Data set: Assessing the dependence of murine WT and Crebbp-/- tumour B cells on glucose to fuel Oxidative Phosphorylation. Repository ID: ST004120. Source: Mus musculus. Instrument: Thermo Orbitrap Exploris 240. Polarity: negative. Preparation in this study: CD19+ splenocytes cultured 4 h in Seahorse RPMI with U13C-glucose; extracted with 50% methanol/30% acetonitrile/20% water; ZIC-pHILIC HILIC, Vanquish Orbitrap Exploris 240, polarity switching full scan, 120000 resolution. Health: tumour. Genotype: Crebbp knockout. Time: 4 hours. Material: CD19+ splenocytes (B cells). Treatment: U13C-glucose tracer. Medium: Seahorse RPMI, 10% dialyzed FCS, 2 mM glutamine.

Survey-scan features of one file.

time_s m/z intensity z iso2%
925 779.730 1.7e5 - -
925 746.742 1.5e5 - -
925 662.773 1.4e5 - -
925 799.725 1.1e5 - -
925 556.805 1.0e5 - -
925 715.754 8.7e4 - -
925 450.841 8.3e4 - -
925 768.736 8.3e4 - -
925 794.729 7.3e4 - -
925 704.765 7.0e4 - -
925 523.819 6.8e4 - -
925 821.719 6.7e4 - -
925 495.835 6.5e4 - -
925 752.078 6.3e4 - -
925 621.285 6.3e4 - -
925 470.837 5.4e4 - -
925 389.870 4.1e4 - -
925 134.986 4.0e4 - -
925 141.067 3.0e4 - -
925 375.869 4.6e5 - -
925 840.699 3.5e5 1 -
925 567.801 2.2e5 - -
925 587.797 1.7e5 1 -
925 461.837 1.4e5 - -
925 787.717 1.3e5 - -
925 503.823 1.0e5 - -
925 115.004 6.7e4 - -
925 534.815 5.5e4 - -
926 355.873 5.6e5 - -
926 456.834 5.1e5 - -
926 628.770 4.6e5 - -
926 734.735 3.0e5 - -
926 562.799 2.5e5 - -
926 681.753 1.6e5 - -
926 701.748 1.4e5 - -
926 575.788 1.3e5 - -
926 648.766 1.2e5 - -
926 670.759 1.1e5 - -
926 595.785 9.4e4 - -
926 754.730 9.1e4 - -
926 302.891 8.0e4 - -
926 617.778 7.7e4 - -
926 723.741 7.7e4 - -
926 742.722 7.7e4 - -
926 342.883 7.3e4 - -
926 458.827 7.2e4 - -
926 200.119 6.5e4 - -
926 668.763 6.3e4 - -
926 409.356 6.1e4 - -
926 678.747 5.6e4 - -
926 531.806 5.2e4 - -
926 776.724 5.0e4 - -
926 376.370 4.0e4 - -
927 522.806 4.2e5 - -
927 856.673 2.0e5 - -
927 636.757 1.3e5 - -
927 469.824 1.2e5 - -
927 583.775 1.2e5 - -
927 500.824 1.0e5 - -
927 689.740 9.8e4 - -
927 656.753 8.6e4 - -
927 372.860 7.8e4 - -
927 697.727 7.3e4 - -
927 603.771 7.3e4 - -
927 356.374 6.4e4 - -
927 425.842 5.3e4 - -
927 795.704 4.5e4 - -
927 540.778 4.0e4 - -
927 450.817 3.5e4 - -
928 363.860 3.1e5 - -
928 424.829 3.0e5 - -
928 644.745 2.6e5 - -
928 383.856 1.8e5 - -
928 750.709 1.8e5 - -
928 578.773 1.6e5 - -
928 477.811 1.0e5 - -
928 591.762 7.8e4 - -
928 686.735 5.1e4 - -
928 580.766 4.8e4 - -
928 413.832 4.6e4 - -
928 684.737 4.2e4 - -
928 466.814 3.7e4 - -
928 474.805 3.6e4 - -
928 288.896 3.4e4 - -
929 538.780 3.1e5 - -
929 472.808 3.1e5 - -
929 660.718 2.0e5 - -
929 371.847 1.6e5 - -
929 766.683 1.5e5 - -
929 872.647 1.2e5 - -
929 391.843 1.1e5 - -
929 516.798 1.1e5 - -
929 485.798 8.5e4 - -
929 652.732 7.8e4 - -
929 888.621 7.8e4 - -
929 599.749 7.1e4 - -
929 284.898 7.1e4 - -
929 638.737 5.3e4 - -
929 352.868 5.0e4 - -
929 104.054 4.1e4 - -
929 328.888 3.5e4 - -
929 410.824 3.0e4 - -
930 676.693 1.4e5 - -
930 594.747 1.2e5 - -
930 782.657 1.0e5 - -
930 379.833 9.2e4 1 -
930 501.772 8.4e4 - -
930 607.737 6.7e4 - -
930 399.830 6.6e4 - -
930 493.785 6.4e4 - -
930 410.834 5.6e4 - -
930 490.780 5.6e4 - -
930 180.932 4.5e4 - -
931 488.782 2.3e5 - -
931 554.754 2.1e5 - -
931 440.803 2.0e5 1 -
931 532.772 1.5e5 - -
931 610.721 9.4e4 - -
931 798.630 8.0e4 - -
931 368.843 7.0e4 - -
931 387.820 7.0e4 - -
931 615.723 6.5e4 - -
931 800.629 3.9e4 - -
931 534.770 3.1e4 - -
932 570.728 2.1e5 - -
932 504.757 1.7e5 - -
932 692.667 1.0e5 - -
932 456.777 1.0e5 1 -
932 814.605 8.8e4 - -
932 426.808 7.6e4 - -
932 670.685 7.4e4 - -
932 626.695 6.9e4 - -
932 654.711 6.2e4 - -
932 572.726 4.7e4 - -
932 550.744 4.6e4 - -
932 395.807 4.3e4 - -
932 632.729 4.2e4 - -
932 509.759 4.1e4 - -
933 382.818 4.7e5 - -
933 156.952 1.8e5 - -
933 586.702 1.6e5 - -
933 548.746 1.5e5 - -
933 384.816 8.7e4 - -
933 304.870 8.4e4 - -
933 830.578 7.6e4 - -
933 708.641 7.4e4 - -
933 140.940 7.3e4 - -
933 648.703 6.5e4 - -
933 588.700 5.9e4 - -
933 506.754 5.2e4 - -
933 517.746 4.5e4 - -
933 792.624 4.3e4 - -
933 628.692 4.2e4 - -
933 161.958 3.8e4 - -
933 688.657 3.5e4 - -
933 816.603 3.3e4 - -
933 590.737 3.3e4 - -
933 689.661 3.2e4 - -
934 182.931 5.7e5 - -
934 464.764 4.8e5 1 29
934 200.942 1.9e5 - -
934 564.720 1.8e5 1 35
934 520.730 1.1e5 - -
934 404.826 7.1e4 - -
934 846.553 6.2e4 - -
934 184.929 5.1e4 - -
934 545.742 4.5e4 - -
934 495.764 4.2e4 - -
934 503.751 3.8e4 - -
934 642.669 3.5e4 - -
934 832.577 3.4e4 - -
934 546.741 3.3e4 - -
934 615.697 3.2e4 - -
934 657.688 3.1e4 - -
934 770.640 3.1e4 - -
934 176.010 3.1e4 - -
935 398.792 4.1e5 - -
935 686.659 8.4e4 - -
935 724.614 6.9e4 - -
935 322.842 5.6e4 - -
935 522.728 4.4e4 - -
935 526.764 4.4e4 - -
935 472.750 4.1e4 - -
935 748.658 3.9e4 - -
935 848.551 3.8e4 - -
936 602.676 1.2e5 - -
936 664.677 8.0e4 1 -
936 98.967 8.0e4 - -
936 824.571 6.5e4 - -
936 802.588 4.4e4 - -
936 808.596 4.2e4 - -
936 658.642 3.9e4 - -
936 704.632 3.7e4 - -
936 604.705 3.7e4 - -
936 110.001 3.6e4 - -
936 856.518 3.3e4 - -
936 534.751 3.3e4 - -
936 544.736 3.3e4 - -
937 154.915 5.2e5 - -
937 89.024 4.9e5 - -
937 320.843 2.1e5 - -
937 580.694 1.7e5 - -
937 458.756 1.4e5 - -
937 498.709 9.9e4 - -
937 141.974 9.1e4 - -
937 200.903 8.9e4 - -
937 119.002 8.2e4 - -
937 156.914 8.0e4 - -
937 542.738 7.8e4 - -
937 604.674 7.1e4 - -
937 474.730 6.5e4 - -
937 430.740 6.1e4 - -
937 172.926 6.1e4 - -
937 626.720 5.6e4 - -
937 538.702 4.7e4 - -
937 634.624 4.4e4 - -
937 786.614 4.3e4 - -
937 553.729 4.1e4 - -
937 764.632 4.0e4 - -
937 611.694 4.0e4 - -
937 653.685 3.8e4 - -
937 569.703 3.7e4 - -
937 726.613 3.5e4 - -
937 644.693 3.4e4 - -
937 878.500 3.4e4 - -
937 826.569 3.4e4 - -
937 622.685 3.3e4 - -
937 603.707 3.2e4 - -
937 630.672 3.1e4 - -
938 480.738 4.0e5 1 33
938 238.859 3.3e5 - -
938 336.817 3.0e5 - -
938 420.800 1.5e5 - -
938 74.968 1.2e5 - -
938 558.712 9.2e4 - -
938 172.917 8.7e4 - -
938 596.668 7.7e4 - -
938 680.651 7.5e4 - -
938 582.692 6.7e4 - -
938 460.754 6.5e4 - -
938 130.975 6.0e4 - -
938 718.607 5.6e4 - -
938 504.782 5.5e4 - -
938 862.526 5.2e4 - -
938 620.713 4.8e4 - -
938 260.906 4.7e4 - -
938 422.798 4.6e4 - -
938 444.780 4.2e4 - -
938 720.605 4.1e4 - -
938 780.606 4.1e4 - -
938 682.649 4.1e4 - -
938 562.715 3.8e4 - -
938 511.738 3.7e4 - -
938 560.710 3.6e4 - -
938 476.727 3.3e4 - -
938 818.561 3.2e4 - -
938 604.739 3.1e4 - -
938 254.872 3.0e4 - -
939 292.828 3.5e5 - -
939 414.766 2.7e5 - -
939 374.773 2.1e5 - -
939 360.797 1.9e5 - -
939 294.826 1.2e5 - -
939 618.650 1.0e5 - -
939 416.764 9.5e4 - -
939 376.771 8.3e4 - -
939 536.704 7.9e4 - -
939 216.916 7.9e4 - -
939 338.815 7.8e4 - -
939 702.633 6.9e4 - -
939 658.669 6.9e4 - -
939 298.862 5.6e4 - -
939 536.730 5.6e4 - -
939 512.685 5.0e4 - -
939 266.011 4.8e4 - -
939 620.648 4.8e4 - -
939 840.545 4.4e4 - -
939 222.021 3.7e4 - -
939 660.667 3.7e4 - -
939 742.586 3.6e4 - -
939 156.991 3.4e4 - -
939 696.625 3.4e4 - -
939 237.865 3.4e4 - -
939 156.940 3.2e4 - -
939 552.678 3.2e4 - -
939 86.985 3.1e4 - -
940 496.711 2.3e5 - -
940 442.782 1.3e5 - -
940 436.774 1.3e5 - -
940 400.790 1.2e5 - -
940 520.756 8.8e4 - -
940 642.695 8.1e4 - -
940 438.772 5.0e4 - -
940 598.666 4.9e4 - -
940 432.738 3.8e4 - -
940 864.525 3.7e4 - -
940 742.651 3.1e4 - -
940 514.683 3.1e4 - -
940 522.754 3.0e4 - -
940 561.716 5.4e4 - -
940 740.588 5.2e4 - -
941 116.929 3.6e5 - -
941 194.908 3.0e5 - -
941 118.918 5.1e4 - -
942 194.908 1.1e5 - -
942 498.739 4.0e4 - -
943 254.863 5.7e4 - -
944 458.746 3.3e4 - -
945 115.004 6.5e4 - -
945 442.772 5.1e4 - -
946 376.801 4.8e4 - -
946 532.773 4.0e4 - -
946 298.877 3.8e4 - -
947 204.913 5.3e5 - -
947 162.960 1.8e5 - -
947 482.765 4.0e4 - -
947 278.877 3.4e4 - -
947 440.802 3.3e4 - -
947 368.843 3.2e4 - -
947 538.780 3.1e4 - -
947 437.793 3.1e4 - -
948 366.844 2.5e5 - -
948 554.754 6.7e4 - -
948 360.827 6.5e4 - -
948 409.931 4.2e4 - -
948 296.856 3.7e4 - -
948 256.864 3.1e4 - -
949 310.878 3.0e5 - -
949 432.816 1.9e5 - -
949 472.808 6.2e4 - -
949 216.931 3.6e4 - -
949 532.761 3.5e4 - -
949 421.819 3.3e4 - -
950 350.870 1.8e5 - -
950 327.985 7.3e4 - -
950 466.790 4.9e4 - -
950 320.835 4.2e4 - -
950 343.959 3.9e4 - -
950 194.952 3.1e4 - -
951 94.993 3.2e5 - -
952 426.798 6.5e4 - -
952 282.903 5.1e4 - -
953 280.883 4.2e4 - -
953 174.918 3.3e4 - -
954 94.993 3.4e5 - -
954 162.960 2.6e5 - -
954 228.932 2.6e5 - -
954 188.939 1.3e5 - -
954 416.842 1.2e5 - -
954 344.853 7.7e4 - -
954 294.904 7.3e4 - -
954 334.896 6.6e4 - -
954 268.924 4.5e4 - -
954 456.834 3.5e4 - -
954 206.950 3.2e4 - -
955 393.957 5.6e4 - -
955 410.824 5.6e4 - -
956 90.971 3.3e5 - -
956 238.889 1.3e5 - -
956 240.890 5.4e4 - -
956 287.993 4.0e4 - -
957 196.932 5.0e4 - -
958 262.904 5.8e4 - -
958 450.816 3.7e4 - -
959 278.882 8.0e4 - -
961 81.046 3.9e5 - -
961 200.957 4.9e4 - -
961 118.051 4.1e4 - -
963 89.024 4.5e5 - -
963 224.916 5.7e4 - -
964 94.993 3.6e5 - -
965 266.929 3.8e4 - -
966 90.971 3.7e5 - -
966 147.030 3.0e4 - -
973 73.030 4.4e5 - -
973 96.970 3.7e5 - -
973 162.960 1.9e5 - -
973 165.058 7.1e4 1 -
974 78.959 5.6e4 - -
974 377.983 4.7e4 - -
976 246.930 7.6e4 - -
976 117.929 7.4e4 - -
976 195.906 7.1e4 - -
976 103.999 3.7e4 - -
976 114.934 3.2e4 - -
977 262.907 1.2e5 - -
977 328.879 6.6e4 - -
978 89.024 4.5e5 - -
979 90.971 4.0e5 - -
980 196.936 6.3e4 - -
982 158.944 4.0e4 - -
983 234.945 4.9e4 - -
984 94.993 3.6e5 - -
984 140.966 6.5e4 - -
985 117.929 1.0e5 - -
985 165.058 7.2e4 - -
986 89.024 4.5e5 - -
987 76.988 3.6e4 - -
987 180.958 1.2e5 - -
989 118.952 3.0e4 - -
